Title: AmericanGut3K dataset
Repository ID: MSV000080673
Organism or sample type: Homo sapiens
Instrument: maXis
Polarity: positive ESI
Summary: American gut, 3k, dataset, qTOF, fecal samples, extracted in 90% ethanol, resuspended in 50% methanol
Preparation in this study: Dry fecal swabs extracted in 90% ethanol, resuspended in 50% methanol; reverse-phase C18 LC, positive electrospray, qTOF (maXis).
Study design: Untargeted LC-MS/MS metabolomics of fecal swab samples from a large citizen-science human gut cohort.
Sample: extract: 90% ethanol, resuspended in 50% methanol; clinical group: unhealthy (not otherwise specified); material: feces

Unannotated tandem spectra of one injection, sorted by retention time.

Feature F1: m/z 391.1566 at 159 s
391.1561 10000
345.1652 580
344.9975 439
333.1519 392
330.9477 407
322.8159 549
319.1364 423
309.9520 407
270.9282 502
246.1148 360
217.0622 470
207.0313 454
157.0858 423
133.0907 486

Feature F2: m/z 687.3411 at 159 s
687.3463 10000
685.3155 684
685.2624 1709
684.3674 1004
684.3290 748
547.7499 1047
529.8457 1132
527.2936 684
525.2877 2201
452.0176 641
437.8890 897
425.0790 748
251.0831 833
179.1199 748

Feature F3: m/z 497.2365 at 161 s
497.2370 6904
495.2408 10000

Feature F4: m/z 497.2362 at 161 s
497.2375 4917
495.2417 10000
437.2401 497

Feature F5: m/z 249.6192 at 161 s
239.2268 1015
233.0679 3538
227.1035 10000
209.0560 954
207.0539 5044
205.0908 2276
196.0758 984
189.0418 3137
183.0785 2553
181.0389 1661
174.0738 1507
163.0266 3015
161.0649 1877
139.0513 1754

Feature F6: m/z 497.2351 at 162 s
497.2389 1154
495.2415 10000
437.2361 1105

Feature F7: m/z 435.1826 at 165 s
435.1835 10000
411.7813 495
393.7762 512
393.2185 601
377.8082 424
352.1067 865
333.1464 459
297.0634 459
273.1330 654
257.0561 618
254.9217 406
220.1016 406
172.9534 406
150.1298 424

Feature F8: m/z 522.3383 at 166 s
522.3374 670
520.3329 9546
505.3111 507
504.3100 2145
503.3057 10000
459.2793 473
415.2569 305
265.1637 388
221.1371 785
177.1119 2445
133.0857 4912
89.0592 5054
87.0437 459

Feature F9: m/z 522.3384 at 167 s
522.3381 432
520.3325 8877
505.3126 461
504.3093 2296
503.3060 10000
459.2812 315
309.1907 306
265.1631 346
221.1377 674
177.1118 2255
134.0884 353
133.0854 4858
89.0592 4746
87.0431 305

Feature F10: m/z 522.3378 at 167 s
522.3370 446
520.3321 8691
505.3119 426
504.3085 1910
503.3058 10000
459.2821 333
265.1631 397
221.1379 663
177.1117 2063
134.0880 320
133.0856 4983
89.0593 4651
87.0432 319

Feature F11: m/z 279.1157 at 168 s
277.1021 3068
258.2370 3564
250.0489 2969
233.0666 3860
227.1047 5938
207.0430 3465
205.0959 3169
203.0719 3267
160.0446 4950
151.0672 2969
147.0357 10000
135.0474 3860
97.9402 4357
89.0592 4058

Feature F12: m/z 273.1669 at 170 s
273.1660 10000
271.1463 737
267.0564 1091
253.9447 856
251.0833 472
231.9309 531
212.8745 767
189.9650 590
181.1301 708
124.0763 1327
102.0522 708
84.9566 797

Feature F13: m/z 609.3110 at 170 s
609.3139 10000
604.3256 790
583.2414 1003
551.3040 851
547.3280 1520
518.0303 1246
511.0547 973
465.7934 851
459.0452 790
355.8524 1367
287.0652 821
175.0974 851
160.0466 912
147.1081 973

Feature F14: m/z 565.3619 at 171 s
565.3622 4044
549.3371 496
548.3373 2731
547.3334 10000
265.1636 453
221.1380 450
177.1116 2020
134.0896 320
133.0854 4844
89.0596 5375
87.0431 439

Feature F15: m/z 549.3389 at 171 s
549.3361 627
547.3325 10000
503.3047 484
459.2788 429
327.1991 431
309.1891 657
265.1643 928
221.1385 1705
177.1119 5566
134.0886 546
133.0852 9741
131.0698 549
89.0591 8369
87.0437 435

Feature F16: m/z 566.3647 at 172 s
566.3625 616
564.3593 10000
549.3375 337
548.3359 1501
547.3331 6465
221.1377 403
177.1118 1354
133.0855 2837
89.0592 2416

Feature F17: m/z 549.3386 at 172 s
549.3376 705
547.3327 10000
503.3051 479
459.2817 685
353.2145 508
309.1910 491
265.1646 956
221.1381 2006
177.1115 5742
175.0940 434
134.0895 577
133.0853 9180
131.0699 600
89.0590 8193

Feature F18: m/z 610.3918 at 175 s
610.3906 596
608.3851 10000
593.3668 310
592.3609 1096
591.3572 4536
177.1114 1489
134.0901 412
133.0857 4138
89.0592 4050

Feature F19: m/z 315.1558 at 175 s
315.1564 10000
293.1447 931
277.0952 599
271.1399 613
233.0674 1097
218.0968 757
207.0573 851
189.0399 620
181.0392 368
163.0285 411
161.0650 757
145.0144 368
133.0844 592
89.0597 707

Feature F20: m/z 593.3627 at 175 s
593.3611 576
591.3585 10000
547.3291 439
397.2451 459
309.1868 771
265.1629 793
221.1385 1542
178.1142 423
177.1121 4524
175.0947 466
133.0855 7339
131.0693 482
89.0592 5391
87.0426 637

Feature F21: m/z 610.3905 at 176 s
610.3906 671
608.3852 10000
592.3610 1109
591.3588 4346
177.1113 1186
133.0854 2341
89.0593 2103

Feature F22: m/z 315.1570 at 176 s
315.1576 10000
293.1445 1371
277.0962 1256
271.1319 335
251.0802 1204
240.1163 471
233.0682 1021
218.0963 974
207.0515 681
196.0846 691
166.0915 455
163.0285 429
133.0825 398
89.0582 1062

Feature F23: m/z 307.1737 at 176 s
305.1473 2500
278.1462 2134
265.0797 4329
255.0968 2500
232.1253 2134
221.1375 2500
193.0621 2317
166.0837 2622
144.0738 8843
133.0936 2927
131.0738 2561
131.0533 1769
120.0899 2073
89.0581 10000

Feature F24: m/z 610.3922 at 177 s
610.3896 1047
608.3862 10000
592.3631 1433
591.3589 4768
221.1401 396
177.1120 1362
133.0856 3215
89.0592 3206
87.0435 462

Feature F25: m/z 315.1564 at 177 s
315.1567 10000
296.1808 470
293.1411 1545
277.0930 1138
271.1399 407
251.0803 845
233.0726 762
207.0526 762
196.0921 532
183.0752 960
145.0226 522
144.0753 647
103.0420 428
89.0607 1399

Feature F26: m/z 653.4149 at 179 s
653.4158 8592
637.3977 867
636.3884 2590
635.3855 10000
221.1365 1001
178.1142 352
177.1116 2481
175.0948 374
134.0869 326
133.0856 5674
131.0685 371
89.0594 5316

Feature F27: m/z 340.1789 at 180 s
340.1782 10000
337.6646 99
315.1636 91
311.9734 78
199.0986 81
188.1128 84
177.1142 133
174.0694 105
163.1024 78
144.0788 89
136.9180 76
133.0820 152
131.0508 81
89.0600 248

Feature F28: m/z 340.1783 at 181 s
340.1786 10000
338.1697 166
337.1776 75
188.1015 80
175.0728 86
166.0847 91
152.0535 91
144.0816 150
135.0896 91
133.0859 126
117.0694 121
90.0644 164
89.0658 72
88.0453 148

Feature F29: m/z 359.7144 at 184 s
351.6979 807
351.2036 1511
337.1699 1023
251.0772 807
233.0739 955
232.1292 1284
221.1438 909
210.1162 1330
188.1035 5352
177.1100 2931
166.0882 1636
144.0769 3159
133.0848 5285
89.0592 10000

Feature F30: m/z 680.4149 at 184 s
680.4152 6114
441.2819 1027
397.2433 1144
353.2212 707
309.1906 1308
265.1657 1367
237.1301 795
221.1375 2481
177.1118 4847
134.0894 2258
133.0854 10000
131.0685 1580
89.0589 9500
87.0423 2133

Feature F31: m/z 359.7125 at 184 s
351.7013 1915
351.2001 5704
337.1709 1160
254.1433 1684
251.0838 739
232.1331 1549
221.1371 826
210.1169 2289
188.1014 4385
177.1120 3599
166.0898 6962
144.0767 3377
133.0854 6579
89.0583 10000

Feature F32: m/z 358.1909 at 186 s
351.2003 2607
340.2018 2235
271.1273 1920
240.1086 1863
232.1290 2120
210.1161 3726
188.1051 3411
177.1134 5103
166.0932 3411
155.0980 2063
144.0832 1978
144.0618 1719
133.0870 3896
89.0597 10000

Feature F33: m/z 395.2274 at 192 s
293.1172 616
232.1305 1008
221.1397 1549
210.1147 1669
199.1241 1399
189.1131 602
188.1019 1578
177.1111 2556
166.0886 632
144.0783 1383
133.0847 6602
124.0785 782
111.0725 977
89.0582 10000

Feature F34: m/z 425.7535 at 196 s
417.7425 2522
417.2406 10000
406.2473 1958
239.1172 2229
232.1331 2563
221.1389 3333
210.1212 2271
195.0946 2438
188.1028 6206
177.1104 5249
166.0904 6479
144.0769 3501
133.0826 4917
89.0600 9873

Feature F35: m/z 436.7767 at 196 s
435.2192 5562
428.7678 1126
265.1703 1109
243.1494 1109
232.1295 956
221.1372 3413
210.1148 1100
199.1229 1501
188.1017 2278
177.1113 5562
166.0900 1604
144.0782 2184
133.0849 6826
89.0590 10000

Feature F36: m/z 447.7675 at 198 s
439.7611 2534
439.2534 4907
436.7740 1840
254.1420 2534
221.1379 4399
217.1080 2881
210.1147 3574
207.0528 2346
188.1009 3521
177.1110 5254
175.0971 1627
144.0770 2053
133.0842 4666
89.0585 10000

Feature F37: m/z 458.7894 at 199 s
457.2338 4316
243.1517 802
221.1365 1569
210.1143 1066
188.1025 1357
177.1104 4404
175.0956 731
166.0930 1180
155.0979 1947
144.0739 757
133.0854 10000
124.0806 925
107.0684 1066
89.0587 4705

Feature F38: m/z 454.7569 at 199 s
453.1718 2913
447.2515 2087
446.2409 5342
323.1675 2233
305.1592 2087
210.1142 3203
188.1034 3154
177.1146 2330
173.0753 3738
155.1005 2524
133.0843 10000
103.0403 3542
89.0590 9370
87.0460 3835

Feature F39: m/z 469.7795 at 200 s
461.7664 2661
461.2666 5591
459.2887 1486
458.7821 1676
276.1546 1787
254.1389 1382
232.1312 2089
221.1411 1398
210.1163 2922
188.1031 4558
177.1109 3154
166.0906 3560
133.0847 6987
89.0594 10000

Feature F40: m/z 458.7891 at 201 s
457.2195 1122
450.2709 978
309.1819 1094
265.1677 993
232.1322 676
221.1378 3037
199.1247 1813
188.1021 1467
177.1126 3699
166.0899 1971
146.0922 906
144.0753 2905
133.0842 7539
89.0592 10000

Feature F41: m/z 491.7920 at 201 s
483.7860 3674
483.2830 8784
276.1553 908
254.1449 1230
232.1309 3469
222.1427 1302
221.1375 2561
210.1144 3030
188.0977 1245
177.1126 3337
166.0896 3704
144.0773 3425
133.0842 6821
89.0595 10000

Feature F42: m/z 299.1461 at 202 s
299.1472 10000
280.9784 946
263.2325 460
255.1593 1216
193.0598 676
192.0307 838
169.1182 486
166.9359 730
151.0556 568
151.0271 486

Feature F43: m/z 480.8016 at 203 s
479.2515 3569
472.2876 1227
243.1516 1239
221.1383 3276
199.1275 2162
188.1033 2590
177.1107 5923
166.0902 1329
155.0982 1115
144.0774 1431
133.0858 10000
89.0594 9844
87.0422 2173
80.0530 1633

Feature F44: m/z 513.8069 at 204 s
513.8018 4458
512.2557 1787
505.7962 3853
505.2966 8623
502.8264 2377
276.1563 1591
254.1438 1853
221.1368 1639
210.1166 3049
177.1135 6606
166.0894 3770
144.0780 3018
133.0856 10000
89.0589 9082

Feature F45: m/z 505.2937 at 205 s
276.1660 728
254.1440 728
243.1545 720
232.1281 1342
221.1395 1830
210.1160 1456
199.1280 2061
188.1014 1643
177.1126 4956
166.0893 2354
144.0769 1403
133.0853 10000
124.0812 781
89.0595 9297

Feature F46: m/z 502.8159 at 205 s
501.2602 1514
265.1678 930
232.1279 973
221.1369 3459
199.1252 3167
188.1002 2507
177.1116 3923
175.0970 1200
166.0927 2075
155.0994 1038
144.0753 1329
133.0846 10000
124.0806 1481
89.0596 8140

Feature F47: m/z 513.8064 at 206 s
513.8034 4092
505.2898 7427
372.2335 2345
254.1425 3909
232.1314 3311
221.1365 3149
210.1161 2644
188.1050 3218
177.1143 2988
166.0888 3816
144.0773 2620
134.0904 3794
133.0849 9331
89.0594 10000

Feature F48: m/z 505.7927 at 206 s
283.1628 1144
276.1634 1436
254.1473 1166
232.1307 2466
221.1356 1390
210.1154 3901
188.1054 2018
177.1093 5225
166.0903 3452
144.0733 1771
133.0867 8115
131.0720 1637
124.0797 1996
89.0584 10000

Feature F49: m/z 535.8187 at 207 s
535.8218 10000
528.3100 2966
527.8109 6289
527.3113 8169
524.8250 5332
254.1418 3386
232.1290 4294
221.1381 3840
210.1156 4214
188.1037 3630
177.1103 5513
166.0916 3386
133.0858 8735
89.0584 9595

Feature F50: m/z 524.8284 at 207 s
523.2761 2886
309.1925 959
265.1607 872
252.1654 872
221.1386 2722
210.1186 1199
199.1232 1074
188.1018 1592
177.1104 6953
166.0914 2568
155.0978 920
133.0857 8330
102.0673 892
89.0587 10000

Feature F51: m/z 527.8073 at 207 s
527.8072 949
353.2198 1150
254.1417 1022
232.1327 1469
221.1386 3110
210.1140 958
188.1032 2400
177.1119 2720
166.0901 1907
155.0993 1578
144.0765 1935
133.0848 7646
89.0584 10000
87.0427 1077

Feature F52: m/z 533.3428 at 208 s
531.2639 2269
527.8050 3281
527.3095 7886
525.3223 2158
524.8246 3855
276.1573 2798
254.1427 3811
232.1316 1938
221.1394 3789
177.1123 5132
175.0941 1938
166.0903 2600
133.0857 10000
89.0593 9009

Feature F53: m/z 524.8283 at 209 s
523.2728 1974
272.1581 1107
243.1555 1171
232.1272 3123
230.1648 1259
206.1124 1128
177.1118 5010
168.1059 1519
164.1033 1952
144.0779 1215
133.0847 7612
124.0849 1497
103.0376 2864
89.0592 10000

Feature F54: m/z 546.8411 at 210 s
546.8414 1382
545.2883 2426
265.1609 2115
221.1369 2214
210.1153 1227
199.1263 1848
188.1056 1270
177.1112 6460
166.0884 1777
155.0977 1693
144.0770 1283
133.0855 9663
102.0698 1213
89.0590 10000

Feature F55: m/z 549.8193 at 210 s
538.3302 765
276.1556 717
254.1408 839
243.1533 741
232.1309 1494
221.1363 1447
199.1897 729
199.1249 1191
188.1024 3232
177.1138 3718
133.0845 10000
102.0671 790
89.0589 9014
87.0455 1349

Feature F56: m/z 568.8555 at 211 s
568.8575 1283
567.2966 3997
560.3333 1071
265.1658 1138
243.1497 1630
232.1277 1808
221.1406 2244
199.1249 1071
188.1027 2087
177.1108 7007
166.0874 1027
133.0857 8750
124.0779 1027
89.0593 10000

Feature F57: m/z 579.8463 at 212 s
579.8465 10000
577.8682 2051
577.3671 1611
571.8373 4172
571.3327 8364
569.3543 2517
568.8515 2272
276.1569 2668
232.1297 2306
210.1148 2316
177.1133 4639
166.0908 1523
133.0857 9526
89.0590 6416

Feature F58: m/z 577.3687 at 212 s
577.3675 3325
571.8252 1901
571.3300 6582
569.3541 4163
568.8528 7808
560.8466 1787
547.3438 1877
232.1350 1832
221.1380 1810
188.1021 2014
177.1131 7852
166.0903 2104
133.0850 8711
89.0588 10000

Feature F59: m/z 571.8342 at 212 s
560.3521 2092
243.1556 2815
221.1369 3723
210.1178 1508
188.1017 2693
177.1110 7139
175.0970 1584
166.0909 2200
144.0766 1323
133.0845 9448
124.0790 1570
89.0592 10000
87.0427 1230
80.0553 1447

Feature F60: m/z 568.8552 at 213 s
567.2971 1736
254.1463 2061
243.1513 1865
221.1384 3882
210.1198 1541
199.1201 1692
188.1086 1583
177.1091 4360
155.1025 1519
144.0829 1497
133.0853 10000
103.0400 1801
89.0590 6724
87.0425 1649

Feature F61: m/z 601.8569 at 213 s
601.8601 9795
599.3787 2166
593.8461 3242
593.3443 3655
591.3688 2194
590.8754 2249
232.1322 2069
188.1024 2137
177.1113 5449
144.0742 1876
134.0919 1489
133.0854 5874
89.0593 10000
87.0424 1545

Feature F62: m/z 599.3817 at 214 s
599.3794 4497
596.2922 1946
593.8534 3042
593.3400 4272
591.3684 5190
590.8712 3489
265.1620 1655
232.1294 1902
188.1026 2125
177.1122 3916
166.0898 1924
144.0752 3311
133.0856 9375
89.0599 10000

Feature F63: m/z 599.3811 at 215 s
599.3809 1564
593.8433 2487
593.3452 6460
590.8637 3770
276.1506 2435
254.1315 1615
221.1378 1538
210.1227 1615
195.0917 1897
177.1109 7256
166.0902 2102
133.0845 10000
102.0664 1461
89.0598 5615

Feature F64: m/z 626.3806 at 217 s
624.3744 1049
624.0377 2345
623.8724 1165
623.0327 10000
622.0297 617
541.0108 710
265.1639 1527
243.1501 740
221.1378 2013
199.1259 1824
177.1121 4233
133.0850 3281
102.0677 717
89.0591 2742

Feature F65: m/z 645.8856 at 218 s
645.8856 8447
643.9025 1531
643.4109 4719
637.8749 2069
637.3790 5000
635.8967 1681
634.9012 2263
254.1414 1531
232.1267 3103
210.1138 2198
177.1090 5430
166.0930 2004
133.0844 10000
89.0590 7456

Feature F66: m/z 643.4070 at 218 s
643.4052 5449
637.8791 1946
637.3654 5566
635.3967 3035
438.7646 2373
276.1522 2412
254.1398 2024
221.1395 2257
177.1136 6924
166.0919 2607
147.0648 2101
133.0824 5952
89.0603 10000
87.0427 1907

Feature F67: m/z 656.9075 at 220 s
656.9141 1704
655.3461 4204
320.1870 1307
296.1906 1449
283.1706 1278
276.1524 2017
265.1684 2188
243.1533 1193
221.1352 1562
177.1109 5083
166.0901 2130
144.0753 2869
133.0844 10000
89.0585 9717

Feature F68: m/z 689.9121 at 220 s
689.9152 10000
687.9446 3355
687.4366 7266
687.2841 1600
681.4016 3970
679.4447 2524
678.9123 2339
437.2276 1755
177.1136 3939
166.0902 2555
133.0854 5663
131.0719 3231
89.0586 8125
80.0533 2031

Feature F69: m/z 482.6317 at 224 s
265.1661 2212
221.1410 2139
215.1300 2449
177.1120 2449
166.0908 2257
155.0985 1445
146.0939 1445
144.0749 2301
133.0847 10000
124.0815 2610
117.0908 1991
102.0671 2537
90.0629 1711
89.0585 6094

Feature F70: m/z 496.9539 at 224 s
491.2706 2029
419.2280 1780
276.1573 1708
215.1275 6333
210.1131 2812
188.1015 5303
177.1098 6548
166.0882 2954
160.0484 2883
144.0790 2598
134.0896 2313
133.0852 9824
89.0604 10000
87.0477 1672

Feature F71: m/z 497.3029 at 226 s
479.2861 2832
303.1752 1299
243.1502 1643
215.1260 10000
210.1171 1659
199.1222 1957
188.1031 2019
177.1120 1549
155.1009 1691
133.0853 7998
124.0816 2207
102.0675 1361
89.0586 8608
87.0450 2019

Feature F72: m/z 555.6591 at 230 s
393.2206 1030
254.1416 1382
243.1498 1771
221.1385 3167
215.1266 4058
210.1133 1470
177.1120 4021
166.0871 1445
144.0787 1394
133.0852 10000
124.0809 1859
102.0678 1030
89.0594 4346
80.0550 1005

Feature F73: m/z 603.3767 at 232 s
603.3768 2015
586.3364 526
585.3458 1169
572.9868 479
567.3350 1020
347.2071 949
303.1763 1145
259.1537 1561
221.1366 439
216.1296 988
215.1269 10000
133.0867 957
125.0948 510
89.0583 729

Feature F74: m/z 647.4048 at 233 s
647.4023 1587
629.3810 933
611.3605 962
435.2647 684
303.1818 1130
285.1670 469
259.1534 2114
217.1351 435
216.1345 429
215.1276 10000
197.1189 568
177.1136 545
133.0834 1211
89.0601 713

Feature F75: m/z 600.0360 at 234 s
591.3784 1694
329.8756 1432
283.1774 1312
280.8237 1265
221.1465 2314
215.1239 1766
199.1313 2196
177.1124 3794
166.0832 1384
144.0751 1360
133.0856 10000
89.0596 7710
87.0424 2673
80.0546 1289

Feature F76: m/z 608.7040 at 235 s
309.1949 1554
265.1665 1854
232.1295 1293
221.1376 1910
199.1248 1760
177.1097 4514
155.0977 1835
146.0940 1498
134.0907 1891
133.0849 10000
124.0772 1255
102.0643 2490
89.0589 5410
87.0452 2510

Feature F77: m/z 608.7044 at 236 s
276.1505 2646
232.1325 2302
221.1365 1683
199.1239 2166
177.1100 5088
155.0997 5566
146.0932 1855
133.0840 10000
124.0792 2991
102.0678 2336
98.9840 1547
89.0583 6562
87.0426 1581
80.0533 2234

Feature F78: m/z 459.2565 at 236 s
459.2542 10000
383.8773 471
363.1755 471
362.0797 486
355.2324 562
340.2277 669
315.1813 486
235.7900 471
177.1084 897
155.1003 942
133.0878 2751
102.0668 790
89.0595 1960
87.0457 897

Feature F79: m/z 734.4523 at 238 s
734.4577 10000
730.4014 526
718.4286 417
574.3157 428
512.3271 658
365.2194 406
347.2049 482
303.1836 471
259.1517 1009
241.1445 669
216.1288 537
215.1288 5439
133.0877 636
89.0591 1798

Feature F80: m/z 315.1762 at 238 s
315.1791 10000
270.9955 736
268.1017 828
255.2276 798
254.8632 859
252.1107 859
244.8861 828
231.1360 889
215.0159 736
213.0561 828
212.2005 798
177.9820 798
154.0595 981
137.1329 951

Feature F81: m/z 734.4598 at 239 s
734.4506 6611
718.4328 1199
717.4388 1438
699.4097 1165
672.2746 1130
645.1446 1165
545.5771 1472
396.9001 1610
303.1764 1952
259.1563 2020
215.1283 10000
197.1337 1165
177.1076 1165
133.0847 2671

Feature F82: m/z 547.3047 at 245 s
547.3087 10000
544.3069 681
441.2729 601
397.0076 538
375.1967 681
366.1834 570
313.9279 839
221.1398 759
199.1350 2057
190.1256 601
177.1114 807
133.0866 2279
124.0785 1187
89.0584 681

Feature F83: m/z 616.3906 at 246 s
616.3943 9243
558.0366 5103
540.0026 5171
475.9939 5239
331.9541 7104
274.9323 6343
267.9444 8896
248.9121 5239
247.9286 7378
243.9389 5171
229.1434 10000
177.1106 5518
133.0849 6553
89.0577 5239

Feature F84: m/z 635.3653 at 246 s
635.3630 10000
633.3657 588
633.3098 667
632.4116 784
621.3849 647
556.7531 961
541.2719 745
521.2367 588
463.2526 883
399.2164 588
331.1496 627
199.1276 922
143.0692 726
102.0679 667

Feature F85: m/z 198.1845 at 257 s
198.1864 10000
193.0338 520
163.1532 1127
158.9974 781
136.9283 867
121.0916 636
99.0453 1185
81.0393 781

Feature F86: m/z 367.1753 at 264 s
367.1748 10000
365.1624 1379
340.7393 747
322.1686 920
307.1480 1121
259.0673 862
252.0954 891
247.1324 747
225.1476 1322
220.1015 891
165.1645 1293
121.0974 862
107.0863 977
99.0442 776

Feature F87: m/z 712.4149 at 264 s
712.4135 10000
671.3568 683
656.4487 780
655.3166 683
651.0598 780
505.1283 756
469.2309 829
367.1753 829
323.0599 683
283.1782 926
234.8900 658
155.0807 829
143.1078 854
133.0839 1926

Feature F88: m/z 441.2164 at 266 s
439.1927 10000
438.2356 839
404.8654 1180
398.2676 807
383.1947 839
381.0104 994
321.1641 1211
285.1553 901
255.1570 776
201.1232 994
177.1359 776
177.0902 931
143.0699 901
121.0646 1149

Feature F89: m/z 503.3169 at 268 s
503.3169 10000
501.2651 840
416.1502 870
389.1511 782
385.1527 928
328.1400 1072
281.1598 956
206.9305 782
191.0927 1130
160.9609 1276
145.0982 870
133.9715 870
130.0777 782
129.0702 870

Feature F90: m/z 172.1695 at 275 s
172.1677 10000
153.1303 759
145.0973 633
145.0089 1266
142.9679 728
139.9780 1076
132.0041 1234

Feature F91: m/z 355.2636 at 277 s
355.2593 10000
338.2260 1115
288.2057 1453
261.1754 1418
259.1709 1520
247.1734 1284
213.1656 1993
185.1308 2095
180.1919 1081
165.1252 1250
159.1151 1216
148.1188 1149
147.1137 1588
119.0857 2028
